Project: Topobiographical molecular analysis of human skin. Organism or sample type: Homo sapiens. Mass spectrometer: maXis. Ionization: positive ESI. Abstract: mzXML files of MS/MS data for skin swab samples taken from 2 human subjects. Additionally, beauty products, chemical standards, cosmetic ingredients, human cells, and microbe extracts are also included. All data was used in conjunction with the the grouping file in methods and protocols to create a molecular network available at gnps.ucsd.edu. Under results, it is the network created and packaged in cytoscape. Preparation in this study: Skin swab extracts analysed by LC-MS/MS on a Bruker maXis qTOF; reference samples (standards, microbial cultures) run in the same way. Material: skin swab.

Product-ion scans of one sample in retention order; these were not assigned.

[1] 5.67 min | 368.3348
m/e | RelativeIntensity
----- | -----
106.0889 | 62
107.0803 | 18
131.0803 | 19
139.0372 | 19
143.0868 | 18
151.1185 | 17
164.9698 | 20
209.1167 | 18
227.1665 | 21
232.9413 | 17
239.2189 | 22
243.1125 | 17
243.1371 | 16
277.2174 | 42
282.2833 | 17
307.2647 | 57
308.2603 | 17
314.1760 | 17
315.1212 | 18
321.3279 | 16
327.1635 | 17
329.0109 | 16
331.2022 | 19
333.2003 | 16
349.2018 | 23
349.2437 | 26
350.2787 | 18
351.2554 | 29
365.1414 | 11
366.1386 | 100

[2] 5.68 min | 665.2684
m/e | RelativeIntensity
----- | -----
88.0460 | 6
121.1005 | 6
137.1331 | 5
150.0742 | 6
151.1087 | 8
163.1109 | 5
164.0747 | 6
175.1531 | 6
177.1189 | 5
193.1546 | 6
201.1580 | 5
249.1228 | 5
251.1667 | 6
275.2031 | 7
277.0930 | 5
297.1006 | 5
309.1619 | 6
321.2067 | 5
337.1061 | 42
338.1072 | 15
339.1385 | 5
351.1196 | 100
351.3587 | 5
352.1230 | 19
353.0805 | 6
370.8904 | 6
385.2008 | 6
393.6953 | 5
463.2604 | 5
477.2465 | 5
486.3630 | 5
528.6949 | 5
627.3314 | 7
647.3129 | 6
663.3495 | 8
663.3880 | 7

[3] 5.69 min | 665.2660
m/e | RelativeIntensity
----- | -----
91.0506 | 3
137.1307 | 3
139.0770 | 3
159.1245 | 3
161.0959 | 3
228.1290 | 3
293.1760 | 3
308.1786 | 3
337.1033 | 72
337.2408 | 4
338.1076 | 16
339.1072 | 4
351.1201 | 100
352.1257 | 16
353.1297 | 3
355.2115 | 3
447.2635 | 4
448.0291 | 4
478.7939 | 3
479.3292 | 3
598.5965 | 3
645.0183 | 3
645.3668 | 3
663.4440 | 3

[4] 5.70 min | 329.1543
m/e | RelativeIntensity
----- | -----
91.0550 | 12
92.0550 | 6
105.0330 | 44
105.0715 | 5
106.0345 | 5
109.0707 | 4
109.1061 | 5
111.0816 | 5
119.0490 | 36
120.0504 | 7
125.0930 | 7
135.0502 | 7
149.0594 | 85
150.0645 | 5
163.0749 | 100
164.0788 | 28
165.0950 | 4
175.1505 | 4
192.9999 | 4
220.2085 | 5
237.2120 | 4
240.1608 | 6
241.1478 | 5
243.0875 | 5
257.2243 | 5
279.2317 | 5
283.2528 | 4
291.1907 | 5
296.2992 | 5
300.1998 | 5
309.2196 | 6
309.2537 | 4
310.1363 | 5
310.3219 | 5
311.2589 | 9
327.3396 | 5

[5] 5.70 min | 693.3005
m/e | RelativeIntensity
----- | -----
105.0675 | 6
109.1019 | 8
124.0811 | 7
133.1003 | 7
137.1307 | 6
149.1331 | 6
151.0753 | 8
175.1136 | 7
185.0972 | 6
199.1300 | 7
209.0017 | 6
223.1272 | 6
227.1245 | 6
251.1447 | 6
259.1603 | 6
300.0310 | 6
317.2459 | 6
349.1670 | 6
351.1190 | 82
352.1214 | 12
353.1154 | 6
365.1378 | 100
366.1394 | 30
367.1515 | 10
392.2094 | 7
417.2252 | 6
451.2628 | 6
459.2507 | 6
500.5576 | 6
506.7552 | 7
553.2532 | 6
555.2753 | 7
561.8491 | 6
563.0184 | 6
658.2750 | 6
690.4719 | 9

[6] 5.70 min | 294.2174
m/e | RelativeIntensity
----- | -----
112.0372 | 100
163.0754 | 35
196.1003 | 32
207.1147 | 34
208.1174 | 32
211.9901 | 35
217.0775 | 32
235.2044 | 31
272.0950 | 31
277.2141 | 68
281.0335 | 44
285.0392 | 34
285.1231 | 31
292.1386 | 32
292.1896 | 52

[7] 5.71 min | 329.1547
m/e | RelativeIntensity
----- | -----
105.0331 | 37
105.0669 | 4
119.0492 | 14
120.0569 | 13
125.0686 | 6
131.9787 | 6
132.0495 | 7
135.0826 | 6
149.0594 | 100
150.0596 | 6
155.0964 | 7
163.0739 | 43
164.0819 | 6
169.1240 | 6
177.1612 | 6
200.0822 | 6
208.0514 | 8
213.1264 | 6
217.2064 | 7
223.1378 | 6
236.0773 | 6
248.0820 | 8
249.2200 | 6
263.0734 | 6
272.2259 | 6
275.2040 | 11
286.2873 | 5
293.1658 | 6
293.2086 | 16
294.2118 | 11
296.1520 | 6
310.1623 | 4
327.1831 | 5
327.3430 | 10

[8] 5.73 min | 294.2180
m/e | RelativeIntensity
----- | -----
95.0879 | 51
101.0231 | 51
107.0474 | 59
109.0625 | 68
112.0316 | 54
121.1005 | 49
123.0071 | 59
129.0645 | 46
131.0892 | 63
135.9413 | 54
136.0873 | 59
139.0747 | 56
149.1307 | 54
151.1185 | 56
167.1373 | 46
171.1244 | 63
179.1037 | 51
204.0957 | 59
207.1348 | 100
208.2150 | 68
217.1958 | 46
219.1683 | 56
219.2154 | 46
223.1213 | 56
231.1665 | 54
234.1567 | 51
249.2233 | 37
251.1970 | 51
275.2013 | 63
277.1724 | 46
277.2176 | 100
279.2251 | 46

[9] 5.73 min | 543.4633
m/e | RelativeIntensity
----- | -----
90.0554 | 9
99.0445 | 7
109.1040 | 7
125.0998 | 7
133.1026 | 7
137.0958 | 8
143.1118 | 8
145.0964 | 8
146.1088 | 8
159.1186 | 8
233.1902 | 8
245.1347 | 7
264.1549 | 8
271.7279 | 7
272.2212 | 100
273.2265 | 19
295.7554 | 8
317.1716 | 7
331.1950 | 12
349.1113 | 9
353.1760 | 9
378.2051 | 8
379.2188 | 11
433.3547 | 8
449.2674 | 7
474.2802 | 7
480.4879 | 8
489.3537 | 8
491.3260 | 8
498.4920 | 16
499.2685 | 8
507.4959 | 13
524.9074 | 11
527.3199 | 8
541.2802 | 12
541.3741 | 8

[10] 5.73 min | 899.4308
m/e | RelativeIntensity
----- | -----
92.0608 | 33
117.0675 | 45
119.0873 | 33
121.1027 | 42
131.0831 | 33
132.0907 | 33
141.0696 | 74
143.0702 | 35
145.1012 | 45
169.0526 | 35
183.1169 | 36
194.1036 | 38
195.1153 | 55
235.1576 | 35
267.1069 | 35
272.2263 | 42
277.1975 | 64
337.1351 | 35
337.2171 | 100
338.2191 | 48
357.7379 | 38
421.3437 | 41
425.0837 | 36
436.2485 | 45
479.2357 | 38
490.7797 | 38
539.2596 | 51
543.3001 | 49
599.2815 | 56
600.2894 | 46
652.6912 | 36
719.3231 | 49
759.3722 | 38
819.4010 | 49
895.4310 | 45
897.4857 | 39

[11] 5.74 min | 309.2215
m/e | RelativeIntensity
----- | -----
93.0708 | 5
95.0879 | 5
99.0812 | 4
108.0516 | 4
111.1131 | 4
113.0959 | 4
119.0526 | 4
119.0852 | 4
123.0456 | 11
123.0777 | 5
124.0501 | 4
137.0958 | 4
139.1098 | 4
142.0802 | 4
145.0988 | 4
175.1110 | 7
178.1205 | 4
193.1224 | 100
194.1246 | 31
199.1160 | 5
209.0276 | 4
209.0650 | 8
211.1544 | 4
219.2065 | 5
220.2410 | 4
222.1512 | 4
223.2045 | 4
229.1216 | 5
229.1817 | 4
239.0621 | 4
239.1175 | 5
247.2142 | 7
250.1595 | 5
275.1994 | 4
291.2004 | 14
293.2087 | 17

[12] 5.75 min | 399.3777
m/e | RelativeIntensity
----- | -----
296.2952 | 100
297.2980 | 23
298.3000 | 3

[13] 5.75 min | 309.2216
m/e | RelativeIntensity
----- | -----
99.0782 | 7
123.0478 | 8
125.0941 | 8
127.0733 | 7
131.0827 | 7
135.0780 | 14
151.1077 | 10
153.1343 | 8
164.1537 | 8
173.1288 | 9
175.1037 | 8
177.1243 | 8
184.9837 | 7
187.1153 | 8
193.1212 | 100
194.1289 | 27
207.1263 | 7
229.1966 | 8
241.1047 | 10
249.1480 | 8
267.1687 | 8
268.0794 | 7
275.2014 | 17
291.1405 | 9
291.1938 | 7
292.1914 | 5
293.2109 | 13
293.2511 | 8
294.1881 | 9
294.2154 | 9
307.1814 | 10
307.2256 | 12

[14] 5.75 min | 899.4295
m/e | RelativeIntensity
----- | -----
92.0589 | 53
119.0878 | 100
127.1159 | 47
132.0907 | 49
134.1046 | 51
147.1158 | 59
149.0968 | 47
153.0925 | 47
155.0817 | 63
168.0846 | 47
169.1079 | 61
171.1166 | 53
179.0836 | 49
182.1124 | 49
206.1117 | 47
215.1398 | 49
251.1385 | 51
277.1929 | 98
278.1949 | 59
279.2002 | 49
333.2113 | 59
337.2207 | 49
339.2229 | 51
421.1087 | 49
458.2776 | 78
472.2907 | 55
481.2946 | 53
641.3831 | 53
659.2933 | 84
681.0518 | 49
719.3285 | 86
720.3201 | 63
779.3408 | 63
829.5511 | 51
849.3305 | 49
895.4695 | 53

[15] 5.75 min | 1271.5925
m/e | RelativeIntensity
----- | -----
129.0667 | 32
145.0997 | 35
201.1154 | 35
207.1156 | 55
237.1325 | 34
258.1468 | 32
259.1489 | 32
299.1639 | 36
314.1876 | 32
330.2022 | 49
333.2657 | 32
469.2617 | 32
627.1428 | 32
710.3627 | 55
791.3762 | 62
851.3661 | 45
852.3873 | 36
911.4132 | 35
913.4119 | 34
944.0883 | 32
971.4151 | 79
972.4473 | 52
973.4300 | 35
1031.4351 | 64
1032.4419 | 40
1091.4508 | 100
1091.4886 | 67
1092.4789 | 53
1151.4833 | 82
1152.4792 | 75
1153.4993 | 60
1211.5116 | 74
1212.5007 | 78
1213.5173 | 47
1267.5820 | 47
1268.5869 | 64

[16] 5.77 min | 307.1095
m/e | RelativeIntensity
----- | -----
95.0511 | 8
105.0328 | 14
109.0251 | 12
109.0999 | 7
127.0688 | 7
127.1114 | 8
130.0988 | 8
135.0793 | 12
139.1122 | 8
150.9866 | 7
153.0905 | 17
154.0918 | 7
163.0741 | 38
165.0863 | 15
166.0916 | 7
171.1044 | 9
179.1037 | 12
209.1657 | 7
213.0656 | 7
215.0202 | 8
217.2022 | 8
244.1694 | 9
245.1873 | 21
246.1942 | 8
247.1935 | 8
249.1448 | 8
255.1686 | 8
263.1997 | 15
273.1797 | 10
277.1460 | 7
283.9360 | 8
287.0636 | 7
291.1598 | 11
291.1964 | 100
292.1956 | 23
305.1323 | 7

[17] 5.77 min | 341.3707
m/e | RelativeIntensity
----- | -----
93.0708 | 6
105.0337 | 62
115.0795 | 6
121.1049 | 7
135.1173 | 7
149.0627 | 7
163.0760 | 100
164.0793 | 13
173.1219 | 6
205.1936 | 6
211.0591 | 8
273.0799 | 6
280.1129 | 8
287.2118 | 7
296.2944 | 12
297.2986 | 12
305.2471 | 6
308.1369 | 7
313.2007 | 7
323.2565 | 7
324.2306 | 6
325.1743 | 10
325.2101 | 6
339.1116 | 10
339.2493 | 4

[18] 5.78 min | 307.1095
m/e | RelativeIntensity
----- | -----
91.0525 | 3
105.0329 | 19
107.0392 | 3
108.0206 | 3
109.0272 | 7
113.0960 | 3
125.0947 | 5
135.0849 | 4
139.1122 | 4
145.1011 | 4
151.1107 | 6
153.0911 | 15
158.0745 | 4
163.0757 | 100
164.0780 | 11
165.0902 | 17
165.1245 | 6
171.0986 | 8
176.1069 | 3
177.1275 | 5
179.1059 | 8
191.1078 | 6
192.0041 | 3
201.1298 | 4
215.1397 | 4
220.1082 | 3
245.1885 | 19
246.1928 | 6
263.2005 | 9
273.1877 | 4
278.8730 | 4
281.1587 | 4
289.1843 | 9
291.1946 | 80
292.1992 | 19
301.1410 | 4

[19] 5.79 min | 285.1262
m/e | RelativeIntensity
----- | -----
98.9832 | 5
105.0327 | 38
106.0370 | 10
111.0481 | 4
119.0483 | 4
133.0499 | 5
137.1330 | 4
149.0991 | 4
149.1319 | 3
151.1112 | 4
153.1219 | 4
163.0753 | 100
164.0813 | 14
165.0209 | 3
167.1450 | 5
175.1505 | 3
193.1601 | 5
193.1878 | 3
211.1082 | 3
229.0944 | 4
232.2166 | 3
235.2106 | 3
244.1302 | 4
249.1839 | 3
251.2012 | 4
265.1057 | 3
265.2223 | 4
267.1621 | 3
269.1873 | 3

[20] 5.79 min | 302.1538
m/e | RelativeIntensity
----- | -----
105.0329 | 36
106.0368 | 6
163.0759 | 100
164.0778 | 16
278.1597 | 3

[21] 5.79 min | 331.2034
m/e | RelativeIntensity
----- | -----
105.0341 | 28
106.0344 | 7
133.1026 | 4
137.1400 | 4
149.0592 | 100
150.0614 | 12
171.1139 | 3
173.1302 | 3
178.9813 | 3
197.1513 | 4
199.1075 | 3
221.1329 | 4
223.0619 | 3
229.1968 | 3
231.1907 | 3
253.0198 | 3
259.2404 | 4
261.2192 | 4
271.2188 | 4
279.2018 | 4
279.2417 | 4
289.1530 | 10
290.1520 | 4
293.2486 | 5
295.2240 | 4
309.1987 | 4
313.0141 | 3
315.2624 | 3
317.6639 | 3
323.1409 | 4

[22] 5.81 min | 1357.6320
m/e | RelativeIntensity
----- | -----
105.0715 | 18
149.1015 | 16
171.1165 | 17
183.1171 | 33
203.0829 | 16
226.0800 | 20
247.1447 | 18
269.1481 | 16
321.1604 | 16
365.2794 | 16
555.3068 | 23
615.3245 | 18
676.3432 | 18
729.3816 | 20
735.3776 | 16
937.4105 | 35
998.4395 | 28
1057.4602 | 28
1058.4601 | 22
1117.4800 | 42
1118.4733 | 21
1177.5092 | 35
1178.5133 | 31
1202.2314 | 18
1237.5229 | 60
1238.5409 | 65
1239.5139 | 22
1239.5541 | 33
1271.5405 | 16
1297.5408 | 100
1298.5363 | 66
1299.5476 | 22
1300.5682 | 24
1352.6182 | 25
1354.6249 | 26
1355.5206 | 16

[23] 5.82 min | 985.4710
m/e | RelativeIntensity
----- | -----
93.0669 | 52
105.0687 | 48
117.0731 | 44
121.1006 | 43
123.1196 | 54
155.0891 | 46
157.1053 | 57
161.0944 | 57
169.1012 | 85
173.1329 | 54
185.1325 | 43
205.0978 | 69
207.1176 | 61
212.1466 | 43
220.1363 | 54
223.1509 | 65
232.1258 | 43
237.1600 | 43
245.1347 | 43
247.0529 | 43
247.1513 | 91
249.1417 | 48
277.1559 | 43
303.2112 | 80
363.2322 | 50
366.1388 | 44
385.2204 | 43
518.3233 | 46
601.7773 | 48
615.2450 | 50
685.3217 | 100
686.3282 | 57
745.3503 | 54
805.3668 | 56
819.2128 | 52
981.4824 | 70

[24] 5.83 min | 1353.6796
m/e | RelativeIntensity
----- | -----
179.0861 | 26
181.1022 | 25
187.1180 | 25
189.0758 | 29
195.1216 | 27
217.1577 | 25
222.1335 | 26
235.1473 | 26
238.1286 | 28
289.1581 | 35
290.0695 | 26
325.1903 | 26
373.2376 | 28
406.2361 | 29
453.2883 | 26
459.2537 | 32
489.2614 | 28
495.2929 | 31
535.3584 | 28
555.3066 | 48
556.3040 | 26
615.3275 | 38
781.4402 | 25
803.7228 | 27
875.3830 | 25
997.3940 | 34
1037.5302 | 25
1117.4846 | 45
1118.4860 | 35
1177.5093 | 44
1237.5205 | 85
1238.5138 | 73
1239.5287 | 40
1276.5664 | 32
1297.5487 | 100
1298.5564 | 94

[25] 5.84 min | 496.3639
m/e | RelativeIntensity
----- | -----
95.0840 | 6
98.9842 | 14
99.0465 | 7
104.1066 | 84
105.0329 | 6
105.1147 | 7
119.0872 | 7
125.0000 | 23
126.0065 | 7
166.0570 | 9
167.1117 | 6
181.1531 | 6
184.0737 | 100
193.1160 | 6
215.0873 | 6
218.1129 | 8
227.0767 | 6
231.1031 | 6
243.9998 | 7
251.1511 | 6
261.1122 | 7
303.1040 | 6
313.2820 | 9
314.1268 | 7
317.1819 | 6
337.2849 | 6
382.7543 | 6
422.2151 | 8
443.3158 | 6
459.3453 | 8
475.2378 | 6
477.3248 | 6
478.3287 | 30
479.3345 | 11
481.2815 | 6
481.3251 | 8

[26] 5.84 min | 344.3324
m/e | RelativeIntensity
----- | -----
88.0778 | 7
105.0333 | 71
106.0378 | 7
106.0855 | 18
107.0372 | 7
107.0824 | 6
109.1020 | 6
141.0867 | 6
153.0900 | 6
158.9908 | 6
163.0749 | 100
164.0779 | 14
165.0858 | 7
179.1437 | 6
187.1452 | 6
191.0493 | 6
217.0249 | 6
241.1078 | 6
251.1983 | 6
257.0618 | 6
263.0832 | 6
268.1576 | 9
279.1887 | 6
283.1024 | 7
283.2634 | 62
284.2576 | 12
285.2676 | 7
295.0788 | 6
305.8586 | 7
306.6728 | 8
313.1937 | 6
337.2447 | 6
341.2436 | 6
342.3582 | 13

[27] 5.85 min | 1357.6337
m/e | RelativeIntensity
----- | -----
105.0655 | 23
145.0964 | 40
183.0795 | 23
183.1162 | 25
217.1153 | 23
229.1130 | 23
318.1958 | 26
337.0932 | 29
337.1644 | 26
357.2380 | 25
383.2167 | 24
435.2691 | 36
495.2821 | 46
573.3149 | 26
615.3358 | 28
818.3709 | 26
918.4362 | 24
975.9296 | 26
998.4660 | 26
1057.4694 | 57
1058.4330 | 28
1117.4766 | 42
1118.4973 | 28
1177.4835 | 71
1178.5078 | 41
1237.5243 | 52
1238.5380 | 29
1297.5675 | 100
1298.5485 | 77
1299.5165 | 44
1299.5919 | 29
1300.5452 | 29
1352.6365 | 34
1353.5869 | 26
1353.6295 | 26
1354.6244 | 52

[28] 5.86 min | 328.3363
m/e | RelativeIntensity
----- | -----
95.0871 | 4
100.0761 | 3
105.0308 | 6
109.0999 | 5
120.9934 | 4
136.1199 | 3
140.1460 | 3
149.0603 | 14
149.1259 | 4
151.1161 | 3
163.0729 | 5
170.1194 | 4
187.1534 | 5
201.0735 | 4
210.0580 | 3
219.9078 | 3
245.0663 | 4
247.0842 | 3
254.2960 | 4
261.1069 | 4
262.1939 | 3
265.2472 | 6
271.2169 | 4
273.1851 | 4
275.1999 | 4
280.3014 | 7
283.1861 | 5
285.2764 | 9
287.1142 | 4
292.2985 | 3
293.3055 | 5
301.1549 | 4
310.3103 | 100
311.3135 | 22
313.2465 | 3
318.6819 | 4

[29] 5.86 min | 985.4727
m/e | RelativeIntensity
----- | -----
105.0695 | 82
119.0874 | 49
135.0896 | 54
145.0979 | 43
146.1112 | 43
154.0805 | 41
155.0842 | 100
183.1153 | 56
195.1164 | 59
201.1618 | 48
205.1224 | 41
233.1305 | 43
247.1428 | 62
248.0665 | 44
286.1515 | 59
303.2037 | 46
304.2127 | 57
363.2262 | 90
381.2505 | 51
423.2595 | 54
445.2310 | 48
450.9421 | 44
461.2600 | 46
543.3075 | 44
565.2766 | 54
603.3167 | 59
625.2927 | 87
671.4501 | 62
672.4556 | 43
685.3245 | 54
745.3474 | 46
805.3570 | 66
905.4238 | 51
925.4296 | 62
983.4199 | 61
983.4756 | 46

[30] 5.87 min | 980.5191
m/e | RelativeIntensity
----- | -----
91.0563 | 30
93.0697 | 23
109.0999 | 26
114.1048 | 23
117.0688 | 22
119.0865 | 64
120.0897 | 27
123.0821 | 23
129.0693 | 23
131.0844 | 34
141.0630 | 23
148.0861 | 26
168.0949 | 31
181.1021 | 31
195.1208 | 39
207.1177 | 23
208.1251 | 25
303.2120 | 32
338.1910 | 28
342.1918 | 23
363.2393 | 48
423.2554 | 28
543.2993 | 31
593.7277 | 25
603.3082 | 24
607.7523 | 25
608.3651 | 23
625.3044 | 34
640.6783 | 23
664.3305 | 37
683.3911 | 24
685.3352 | 28
850.9148 | 23
903.4140 | 47
904.4204 | 100
932.1041 | 23

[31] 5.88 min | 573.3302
m/e | RelativeIntensity
----- | -----
89.0620 | 6
121.1050 | 5
123.0827 | 6
133.1004 | 6
155.0116 | 8
155.0866 | 5
171.1218 | 5
199.1301 | 5
210.1128 | 8
244.2049 | 6
254.1375 | 6
261.1105 | 7
275.1195 | 6
275.2098 | 5
309.1709 | 6
313.2725 | 100
314.2738 | 32
315.2885 | 5
317.0575 | 8
321.9021 | 5
335.0714 | 8
337.1039 | 16
359.1270 | 6
365.1402 | 8
366.1302 | 11
393.2407 | 10
394.2332 | 8
401.2869 | 5
446.9695 | 6
483.2988 | 6
537.2800 | 7
537.3465 | 8
539.3153 | 7
555.2898 | 12
570.3548 | 6
571.3410 | 6

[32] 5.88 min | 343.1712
m/e | RelativeIntensity
----- | -----
82.8963 | 3
105.0334 | 36
106.0370 | 5
163.0754 | 100
164.0797 | 11
164.1142 | 3
283.2624 | 7
335.2687 | 3
341.2066 | 4
341.3532 | 3

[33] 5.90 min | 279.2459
m/e | RelativeIntensity
----- | -----
95.0859 | 32
99.0802 | 19
101.0971 | 17
107.0845 | 15
109.1014 | 42
119.0882 | 27
120.0897 | 18
123.1153 | 35
125.0954 | 19
127.0734 | 20
135.1178 | 24
137.1327 | 49
147.1167 | 31
149.1004 | 16
149.1332 | 42
150.1328 | 19
151.1455 | 26
161.1333 | 24
163.1127 | 27
163.1568 | 24
177.1614 | 18
179.1464 | 16
181.1237 | 25
189.1032 | 18
191.1452 | 24
195.1424 | 27
196.0670 | 17
196.1405 | 16
202.1633 | 18
209.1534 | 100
215.0286 | 16
223.1706 | 48
237.1846 | 32
241.0832 | 17
260.2090 | 16
261.2223 | 27

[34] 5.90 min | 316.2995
m/e | RelativeIntensity
----- | -----
88.0759 | 4
95.0841 | 8
105.0331 | 11
106.0860 | 100
107.0874 | 16
108.0930 | 7
109.1020 | 4
129.0691 | 5
139.1123 | 4
145.0964 | 4
149.0607 | 48
150.0625 | 8
164.9853 | 4
168.0691 | 4
181.1210 | 4
195.1383 | 4
212.2017 | 5
227.1367 | 4
239.0654 | 4
251.0850 | 4
255.2329 | 35
256.2393 | 8
263.2026 | 4
296.0542 | 4
298.2764 | 8
299.2755 | 6
301.2123 | 3
313.0882 | 4
314.3366 | 7

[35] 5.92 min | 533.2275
m/e | RelativeIntensity
----- | -----
105.0342 | 17
163.0750 | 9
362.1277 | 100
363.1279 | 9
381.0999 | 4
399.1169 | 3
503.1389 | 24
504.1423 | 7

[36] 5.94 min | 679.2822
m/e | RelativeIntensity
----- | -----
199.1498 | 4
229.0555 | 3
276.0880 | 3
311.1844 | 3
335.2191 | 4
337.1050 | 100
338.1095 | 39
365.1364 | 64
366.1403 | 18
367.1409 | 9
451.3194 | 5
677.4198 | 3

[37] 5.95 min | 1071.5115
m/e | RelativeIntensity
----- | -----
107.0866 | 44
129.0745 | 48
145.1066 | 62
155.0853 | 40
160.1310 | 40
165.0696 | 62
167.0794 | 98
171.1152 | 76
175.1427 | 38
191.0907 | 43
195.1228 | 48
196.1311 | 38
205.0984 | 38
213.0918 | 40
227.1398 | 40
250.1597 | 38
253.1876 | 41
324.1928 | 38
329.2228 | 78
447.2556 | 44
450.2712 | 51
509.2901 | 59
531.2845 | 100
569.3015 | 52
592.2946 | 44
651.3104 | 44
652.3137 | 59
711.3268 | 89
730.7791 | 51
771.3601 | 81
832.3751 | 48
891.3924 | 78
990.4578 | 56
991.4746 | 43
1067.5144 | 89
1068.5236 | 68

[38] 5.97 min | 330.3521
m/e | RelativeIntensity
----- | -----
103.0556 | 5
105.0329 | 41
106.0369 | 8
120.0636 | 10
123.1153 | 5
149.0595 | 100
150.0610 | 8
173.1095 | 4
175.9963 | 6
181.1585 | 5
187.1535 | 5
207.1721 | 5
215.0175 | 6
235.1986 | 5
247.1749 | 5
247.2437 | 5
251.0693 | 4
251.2016 | 4
253.2090 | 11
277.2172 | 3
279.1955 | 6
289.1595 | 5
291.1967 | 4
292.1933 | 5
294.3249 | 5
295.2942 | 5
295.3198 | 4
296.2627 | 5
297.2348 | 4
312.3247 | 24
313.1855 | 5
313.3300 | 12
315.1144 | 4
328.3273 | 6

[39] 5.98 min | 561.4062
m/e | RelativeIntensity
----- | -----
107.0866 | 54
109.1020 | 54
131.0691 | 56
133.0844 | 63
143.1107 | 54
146.0921 | 63
161.1037 | 54
167.1066 | 54
187.1453 | 61
191.1072 | 61
195.0911 | 71
199.1049 | 54
227.1344 | 56
256.1415 | 71
271.2105 | 68
288.1900 | 59
293.2159 | 61
317.2144 | 63
333.6980 | 68
338.1108 | 56
343.1231 | 59
345.2034 | 63
353.2086 | 56
384.3143 | 63
452.2394 | 61
465.2100 | 63
507.2816 | 61
508.8257 | 59
519.0048 | 61
523.3499 | 63
525.3569 | 61
549.8312 | 66
552.8668 | 88
553.8693 | 100
559.3345 | 80
559.4723 | 63

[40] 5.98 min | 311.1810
m/e | RelativeIntensity
----- | -----
107.0578 | 6
109.0979 | 7
113.9626 | 6
114.0985 | 6
115.0562 | 6
118.0740 | 7
123.1175 | 6
125.0619 | 7
134.8679 | 7
135.0451 | 100
136.0480 | 10
136.1176 | 6
146.0680 | 11
147.0766 | 8
153.0901 | 7
153.1270 | 8
155.1065 | 6
157.0439 | 6
160.1185 | 6
161.0963 | 37
163.1517 | 6
177.0556 | 6
178.0491 | 6
183.1173 | 6
185.0271 | 6
193.1189 | 6
194.1647 | 7
223.0591 | 7
231.1063 | 9
256.1065 | 8
256.8580 | 6
277.2179 | 7
291.1967 | 7
293.2376 | 6
299.1744 | 6
303.1631 | 7
